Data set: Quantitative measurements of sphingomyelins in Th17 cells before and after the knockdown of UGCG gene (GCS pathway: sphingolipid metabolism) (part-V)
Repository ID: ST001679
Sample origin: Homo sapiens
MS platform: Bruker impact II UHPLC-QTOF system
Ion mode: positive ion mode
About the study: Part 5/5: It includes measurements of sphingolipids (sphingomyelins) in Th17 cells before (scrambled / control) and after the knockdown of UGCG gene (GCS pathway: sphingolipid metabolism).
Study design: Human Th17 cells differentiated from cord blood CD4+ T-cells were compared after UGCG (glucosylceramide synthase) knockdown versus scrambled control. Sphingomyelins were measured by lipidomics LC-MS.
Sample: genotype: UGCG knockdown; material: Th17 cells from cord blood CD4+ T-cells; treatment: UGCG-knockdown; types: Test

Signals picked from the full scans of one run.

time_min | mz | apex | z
0.04 | 556.438 | 5.5e3 | -
0.04 | 413.264 | 5.0e3 | -
0.04 | 600.465 | 4.9e3 | -
0.04 | 400.375 | 4.8e3 | -
0.04 | 501.373 | 4.4e3 | -
0.04 | 815.828 | 3.5e3 | -
0.05 | 1220.805 | 5.8e3 | -
0.05 | 862.194 | 5.7e3 | -
0.05 | 649.445 | 5.7e3 | -
0.05 | 429.316 | 5.4e3 | -
0.05 | 430.386 | 5.3e3 | -
0.05 | 615.396 | 5.1e3 | -
0.05 | 665.838 | 4.6e3 | -
0.05 | 733.826 | 4.4e3 | -
0.05 | 462.877 | 4.3e3 | -
0.06 | 1017.354 | 5.6e3 | 2
0.06 | 461.876 | 4.8e3 | -
0.06 | 622.405 | 3.7e3 | -
0.07 | 751.914 | 5.7e3 | -
0.07 | 717.919 | 5.3e3 | -
0.07 | 745.409 | 5.1e3 | -
0.07 | 666.839 | 4.2e3 | -
0.07 | 670.414 | 4.1e3 | -
0.07 | 679.854 | 4.0e3 | -
0.07 | 711.416 | 3.9e3 | -
0.07 | 448.860 | 3.8e3 | -
0.07 | 476.893 | 3.8e3 | -
0.07 | 680.855 | 3.7e3 | -
0.07 | 288.920 | 3.6e3 | -
0.07 | 302.935 | 3.5e3 | -
0.07 | 734.825 | 3.4e3 | -
0.07 | 747.842 | 3.4e3 | -
0.07 | 976.894 | 3.3e3 | -
0.07 | 748.842 | 3.3e3 | -
0.07 | 312.886 | 3.3e3 | -
0.09 | 568.976 | 5.4e3 | -
0.09 | 500.989 | 4.3e3 | -
0.09 | 402.355 | 3.3e3 | -
0.09 | 468.387 | 3.0e3 | -
0.09 | 372.344 | 2.2e3 | -
0.09 | 273.165 | 2.2e3 | -
0.09 | 452.925 | 1.9e3 | -
0.09 | 513.415 | 1.6e3 | -
0.09 | 302.143 | 2.4e3 | -
0.09 | 215.122 | 1.8e3 | -
0.09 | 267.109 | 1.8e3 | -
0.09 | 353.264 | 1.4e3 | -
0.09 | 217.103 | 1.3e3 | -
0.09 | 369.196 | 1.3e3 | -
0.09 | 424.360 | 1.2e3 | -
0.09 | 307.246 | 1.2e3 | -
0.09 | 645.494 | 1.1e3 | -
0.09 | 301.209 | 1.1e3 | -
0.10 | 628.497 | 1.5e3 | -
0.10 | 279.156 | 1.5e3 | -
0.10 | 261.128 | 1.0e3 | -
0.10 | 337.102 | 1.0e3 | -
0.10 | 265.094 | 8.8e2 | -
0.10 | 452.392 | 8.1e2 | -
0.12 | 259.021 | 9.6e2 | -
0.12 | 280.090 | 8.7e2 | -
0.13 | 427.664 | 8.3e2 | 2
0.15 | 289.020 | 7.9e2 | -
0.24 | 273.006 | 8.0e2 | -
0.26 | 229.132 | 1.9e3 | -
0.26 | 305.032 | 1.4e3 | -
0.26 | 308.051 | 7.8e2 | -
0.35 | 254.906 | 8.4e2 | -
0.36 | 297.039 | 8.1e2 | -
0.41 | 242.879 | 1.0e3 | -
0.41 | 287.022 | 1.5e3 | -
0.47 | 244.877 | 1.4e3 | -
0.48 | 254.159 | 2.2e3 | -
0.49 | 307.048 | 3.9e3 | -
0.50 | 252.908 | 9.0e2 | -
0.52 | 291.053 | 7.6e2 | -
0.61 | 283.048 | 7.4e2 | -
0.63 | 246.130 | 1.9e3 | -
0.65 | 211.084 | 2.3e3 | 1
0.65 | 228.119 | 1.1e3 | -
0.67 | 758.403 | 9.9e2 | -
0.67 | 513.285 | 9.0e2 | 2
0.67 | 429.239 | 8.3e2 | -
0.68 | 530.295 | 1.5e3 | 1
0.68 | 277.060 | 1.2e3 | -
0.68 | 213.100 | 1.1e3 | -
0.68 | 237.104 | 9.0e2 | -
0.68 | 293.171 | 7.7e2 | -
0.69 | 569.430 | 5.0e3 | 1
0.69 | 346.152 | 2.7e3 | 1
0.69 | 548.500 | 2.7e3 | 1
0.69 | 368.257 | 2.3e3 | 1
0.69 | 384.230 | 2.2e3 | 1
0.69 | 553.456 | 1.1e3 | 1
0.69 | 311.145 | 9.2e2 | -
0.69 | 299.042 | 8.8e2 | -
0.69 | 253.103 | 8.6e2 | -
0.69 | 283.093 | 8.2e2 | -
0.69 | 267.118 | 8.2e2 | -
0.69 | 419.349 | 7.7e2 | -
0.69 | 475.412 | 7.6e2 | -
0.69 | 247.163 | 7.4e2 | -
0.69 | 231.169 | 3.4e3 | 1
0.69 | 258.108 | 2.7e3 | -
0.69 | 261.087 | 2.0e3 | -
0.69 | 243.169 | 1.9e3 | -
0.69 | 300.225 | 1.8e3 | 1
0.69 | 364.163 | 1.8e3 | -
0.69 | 328.143 | 7.4e2 | -
0.70 | 261.179 | 3.4e3 | 1
0.70 | 275.195 | 2.7e3 | -
0.70 | 337.973 | 2.0e3 | -
0.70 | 265.109 | 1.7e3 | 1
0.70 | 339.971 | 1.2e3 | -
0.70 | 287.242 | 1.2e3 | -
0.70 | 280.092 | 1.1e3 | -
0.70 | 350.148 | 1.1e3 | 1
0.70 | 309.132 | 8.0e2 | -
0.71 | 316.220 | 2.5e3 | 1
0.71 | 559.956 | 1.3e3 | -
0.71 | 245.184 | 1.2e3 | -
0.71 | 561.956 | 1.2e3 | -
0.71 | 202.141 | 1.1e3 | -
0.71 | 332.137 | 9.2e2 | -
0.72 | 577.986 | 1.1e3 | -
0.72 | 575.988 | 7.6e2 | -
0.73 | 239.147 | 2.9e3 | 1
0.73 | 388.251 | 1.2e3 | -
0.73 | 216.157 | 1.1e3 | -
0.73 | 314.127 | 1.1e3 | -
0.73 | 476.304 | 8.4e2 | -
0.74 | 287.079 | 2.8e3 | -
0.74 | 344.226 | 1.0e3 | -
0.75 | 520.330 | 8.6e2 | -
0.76 | 327.199 | 8.4e2 | -
0.76 | 564.356 | 7.7e2 | -
0.77 | 283.173 | 1.2e3 | -
0.77 | 198.125 | 1.2e3 | -
0.78 | 215.123 | 1.1e3 | -
0.79 | 215.021 | 1.0e3 | -
0.79 | 432.278 | 1.0e3 | -
0.79 | 331.000 | 9.3e2 | -
0.79 | 223.128 | 8.2e2 | -
0.80 | 317.170 | 1.0e3 | -
0.80 | 251.124 | 9.8e2 | -
0.80 | 330.158 | 9.0e2 | -
0.80 | 236.166 | 8.3e2 | -
0.80 | 255.119 | 7.4e2 | -
0.80 | 245.076 | 7.4e2 | -
0.80 | 267.178 | 7.4e2 | -
0.80 | 223.086 | 7.3e2 | -
0.80 | 255.157 | 2.2e3 | -
0.80 | 283.151 | 1.1e3 | -
0.80 | 241.101 | 9.9e2 | -
0.80 | 309.166 | 9.7e2 | -
0.80 | 211.129 | 9.1e2 | -
0.80 | 304.228 | 8.8e2 | -
0.80 | 391.282 | 8.2e2 | -
0.80 | 285.167 | 7.9e2 | -
0.80 | 309.127 | 7.6e2 | -
0.80 | 207.098 | 7.5e2 | -
0.81 | 251.183 | 2.5e3 | 1
0.81 | 365.135 | 1.6e3 | -
0.81 | 283.188 | 1.5e3 | -
0.81 | 281.172 | 1.3e3 | -
0.81 | 279.156 | 1.1e3 | -
0.81 | 221.115 | 1.1e3 | -
0.81 | 265.177 | 1.0e3 | -
0.81 | 325.198 | 9.5e2 | -
0.81 | 295.151 | 9.4e2 | -
0.81 | 304.173 | 8.7e2 | -
0.81 | 265.133 | 8.7e2 | -
0.81 | 744.449 | 8.5e2 | -
0.81 | 288.250 | 8.4e2 | -
0.81 | 700.423 | 7.8e2 | -
0.81 | 227.080 | 7.7e2 | -
0.81 | 325.161 | 7.7e2 | -
0.81 | 362.215 | 7.4e2 | -
0.82 | 328.264 | 4.3e3 | 1
0.82 | 316.186 | 3.2e3 | 1
0.82 | 279.091 | 3.0e3 | -
0.82 | 273.165 | 1.8e3 | -
0.82 | 217.104 | 1.8e3 | -
0.82 | 267.156 | 1.5e3 | -
0.82 | 277.140 | 1.2e3 | -
0.82 | 269.173 | 1.0e3 | -
0.82 | 239.124 | 9.9e2 | -
0.82 | 566.306 | 8.7e2 | -
0.82 | 471.094 | 8.6e2 | -
0.82 | 214.250 | 8.5e2 | -
0.82 | 251.162 | 8.5e2 | -
0.82 | 334.161 | 8.0e2 | -
0.82 | 272.184 | 7.8e2 | -
0.83 | 346.275 | 3.6e3 | 1
0.83 | 227.199 | 3.0e3 | 1
0.83 | 491.307 | 1.3e3 | 2
0.83 | 311.183 | 1.2e3 | -
0.83 | 557.346 | 1.2e3 | 2
0.83 | 293.172 | 1.1e3 | -
0.83 | 269.134 | 1.1e3 | -
0.83 | 225.146 | 1.1e3 | -
0.83 | 237.146 | 1.0e3 | -
0.83 | 202.214 | 9.8e2 | -
0.83 | 213.146 | 9.6e2 | -
0.83 | 255.194 | 9.6e2 | -
0.83 | 623.385 | 9.6e2 | -
0.83 | 295.188 | 9.2e2 | -
0.83 | 263.080 | 8.9e2 | -
0.83 | 469.293 | 8.8e2 | 2
0.83 | 481.815 | 8.8e2 | -
0.83 | 495.831 | 8.8e2 | -
0.83 | 579.359 | 8.8e2 | 2
0.83 | 477.821 | 8.7e2 | 1
0.83 | 237.109 | 8.5e2 | -
0.83 | 447.280 | 8.4e2 | 2
0.83 | 209.151 | 8.2e2 | -
0.83 | 271.151 | 8.0e2 | -
0.83 | 309.143 | 7.9e2 | -
0.83 | 297.166 | 7.5e2 | -
0.83 | 227.162 | 7.4e2 | -
0.84 | 309.225 | 3.9e3 | 1
0.84 | 327.006 | 2.9e3 | -
0.84 | 329.003 | 2.9e3 | -
0.84 | 487.068 | 2.2e3 | 1
0.84 | 364.127 | 1.7e3 | -
0.84 | 239.161 | 1.6e3 | -
0.84 | 250.998 | 1.5e3 | -
0.84 | 326.194 | 1.4e3 | -
0.84 | 223.109 | 1.4e3 | -
0.84 | 277.178 | 1.4e3 | -
0.84 | 333.144 | 1.3e3 | -
0.84 | 331.128 | 1.3e3 | -
0.84 | 253.140 | 1.3e3 | -
0.84 | 241.141 | 1.3e3 | -
0.84 | 310.199 | 1.2e3 | -
0.84 | 513.320 | 1.1e3 | 2
0.84 | 350.251 | 1.0e3 | 1
0.84 | 318.189 | 9.8e2 | -
0.84 | 788.475 | 9.1e2 | 1
0.84 | 415.210 | 8.6e2 | -
0.84 | 285.163 | 8.5e2 | -
0.84 | 307.245 | 8.3e2 | -
0.84 | 241.177 | 8.0e2 | -
0.84 | 342.189 | 8.0e2 | -
0.84 | 295.208 | 7.9e2 | -
0.84 | 219.193 | 7.8e2 | -
0.84 | 339.118 | 7.7e2 | -
0.85 | 331.207 | 1.1e3 | -
0.85 | 535.333 | 1.1e3 | 2
0.85 | 308.184 | 1.1e3 | -
0.85 | 252.995 | 9.7e2 | -
0.85 | 347.123 | 8.7e2 | -
0.85 | 378.210 | 8.6e2 | -
0.85 | 491.836 | 8.4e2 | -
0.85 | 234.184 | 8.4e2 | -
0.85 | 237.182 | 7.8e2 | -
0.85 | 516.206 | 7.7e2 | -
0.85 | 257.135 | 7.6e2 | -
0.85 | 315.179 | 9.3e2 | -
0.85 | 601.373 | 8.2e2 | -
0.85 | 308.206 | 7.3e2 | -
0.86 | 253.178 | 8.8e2 | -
0.86 | 213.182 | 7.8e2 | -
0.87 | 461.020 | 5.2e3 | 1
0.87 | 344.206 | 8.6e2 | -
0.88 | 445.046 | 4.8e3 | 1
0.88 | 367.266 | 1.0e3 | -
0.88 | 489.972 | 9.6e2 | 1
0.88 | 293.194 | 8.9e2 | -
0.88 | 529.007 | 7.5e2 | -
0.89 | 226.179 | 1.6e3 | -
0.89 | 270.939 | 1.0e3 | -
0.90 | 429.072 | 1.0e3 | 1
0.90 | 370.934 | 8.5e2 | -
0.91 | 352.884 | 2.6e3 | -
0.91 | 354.960 | 1.3e3 | -
0.91 | 473.999 | 1.2e3 | -
0.93 | 268.922 | 1.8e3 | -
0.93 | 313.850 | 7.7e2 | -
0.96 | 252.949 | 1.5e3 | -
0.96 | 210.077 | 8.4e2 | -
1.02 | 213.100 | 1.0e3 | -
1.02 | 242.879 | 9.0e2 | -
1.12 | 244.877 | 1.0e3 | -
1.15 | 209.105 | 1.5e3 | -
1.17 | 254.159 | 2.2e3 | -
1.18 | 227.116 | 4.8e3 | -
1.46 | 332.137 | 7.7e2 | -
1.65 | 235.118 | 1.0e3 | -
1.68 | 348.199 | 9.1e2 | -
1.71 | 331.001 | 7.5e2 | -
1.72 | 329.003 | 1.7e3 | -
1.72 | 250.998 | 9.3e2 | -
1.72 | 327.006 | 1.9e3 | -
1.77 | 297.039 | 9.3e2 | -
1.83 | 249.204 | 9.0e2 | -
1.83 | 227.199 | 1.1e3 | -
1.96 | 211.167 | 1.1e3 | -
1.98 | 296.217 | 1.1e3 | -
1.99 | 312.191 | 1.1e3 | 1
2.01 | 283.188 | 7.3e2 | -
2.08 | 283.048 | 8.4e2 | -
2.09 | 230.246 | 9.5e2 | -
2.10 | 307.048 | 5.4e3 | -
2.10 | 307.246 | 2.7e3 | -
2.13 | 332.160 | 2.8e3 | -
2.13 | 316.186 | 1.3e3 | -
2.15 | 400.008 | 2.4e3 | -
2.15 | 399.023 | 2.2e3 | -
2.15 | 276.194 | 1.8e3 | -
2.15 | 402.006 | 1.5e3 | -
2.15 | 427.019 | 1.2e3 | -
2.15 | 381.997 | 8.6e2 | -
2.16 | 401.020 | 1.5e3 | -
2.16 | 327.006 | 1.1e3 | -
2.16 | 344.039 | 7.5e2 | -
2.19 | 329.003 | 1.1e3 | -
2.20 | 332.138 | 7.3e2 | -
2.25 | 308.193 | 1.4e3 | -
2.25 | 249.182 | 1.0e3 | -
2.26 | 535.250 | 1.4e3 | -
2.26 | 341.230 | 1.1e3 | -
2.27 | 531.253 | 2.8e3 | 1
2.27 | 541.282 | 1.8e3 | 1
2.27 | 462.391 | 9.5e2 | -
2.27 | 306.194 | 2.3e3 | 1
2.28 | 535.386 | 1.9e3 | 1
2.28 | 310.200 | 8.1e2 | -
2.31 | 283.187 | 7.4e2 | -
2.32 | 298.200 | 1.1e3 | -
2.33 | 227.199 | 1.1e3 | -
2.33 | 352.171 | 7.4e2 | 1
2.35 | 350.173 | 1.4e3 | -
2.35 | 325.141 | 9.5e2 | -
2.38 | 272.256 | 8.9e2 | -
2.39 | 365.275 | 1.8e3 | -
2.39 | 342.243 | 9.4e2 | -
2.39 | 310.205 | 8.4e2 | -
2.40 | 381.249 | 3.6e3 | -
2.40 | 309.204 | 1.9e3 | -
2.40 | 242.879 | 7.9e2 | -
2.41 | 343.293 | 2.1e3 | 1
2.41 | 228.267 | 1.9e3 | 1
2.41 | 341.314 | 1.1e3 | 1
2.43 | 382.251 | 8.0e2 | -
2.43 | 393.198 | 1.0e3 | -
2.44 | 327.210 | 5.1e3 | -
2.44 | 203.104 | 1.1e3 | -
2.44 | 295.188 | 9.6e2 | 1
2.44 | 329.209 | 7.5e2 | -
2.45 | 221.115 | 4.4e3 | 1
2.45 | 277.178 | 4.2e3 | 1
2.45 | 352.203 | 1.6e3 | -
2.45 | 315.133 | 1.3e3 | -
2.45 | 290.257 | 8.0e2 | -
2.46 | 294.205 | 4.6e3 | 1
2.46 | 380.126 | 9.7e2 | -
2.46 | 214.251 | 8.9e2 | -
2.46 | 299.160 | 8.6e2 | -
2.47 | 433.355 | 9.7e2 | -
2.48 | 391.200 | 1.8e3 | -
2.48 | 248.142 | 9.1e2 | -
2.49 | 347.158 | 1.1e3 | -
2.49 | 398.211 | 7.6e2 | -
2.49 | 409.077 | 2.4e3 | 1
2.49 | 655.502 | 9.9e2 | -
2.49 | 464.371 | 9.7e2 | -
2.50 | 370.214 | 1.5e3 | -
2.51 | 354.240 | 1.7e3 | 1
2.52 | 302.285 | 2.6e3 | 1
2.52 | 328.206 | 2.5e3 | -
2.53 | 697.431 | 1.2e3 | 2
2.53 | 848.626 | 8.4e2 | 1
2.53 | 719.444 | 8.2e2 | 1
2.54 | 269.246 | 2.0e3 | -
2.54 | 588.383 | 3.8e3 | 1
2.54 | 653.404 | 3.1e3 | 2
2.54 | 675.417 | 2.3e3 | 2
2.54 | 350.252 | 1.2e3 | -
2.55 | 719.944 | 7.8e2 | -
2.56 | 609.378 | 4.6e3 | 2
2.57 | 631.391 | 3.9e3 | 2
2.58 | 266.207 | 7.4e2 | -
2.59 | 543.338 | 5.7e3 | 2
2.59 | 281.168 | 9.2e2 | -
2.60 | 1068.636 | 9.6e2 | 1
2.60 | 521.325 | 5.5e3 | 2
2.60 | 244.226 | 1.8e3 | -
2.60 | 1024.612 | 1.2e3 | 1
2.61 | 499.312 | 5.4e3 | 2
2.61 | 980.587 | 2.1e3 | 1
2.61 | 351.098 | 1.8e3 | 1
2.61 | 258.305 | 1.5e3 | -
2.61 | 375.063 | 9.3e2 | 1
2.61 | 298.200 | 7.8e2 | -
2.61 | 267.170 | 7.6e2 | -
2.62 | 936.561 | 3.2e3 | 1
2.62 | 335.124 | 1.0e3 | -
2.62 | 340.355 | 1.0e3 | 1
2.62 | 313.141 | 8.0e2 | -
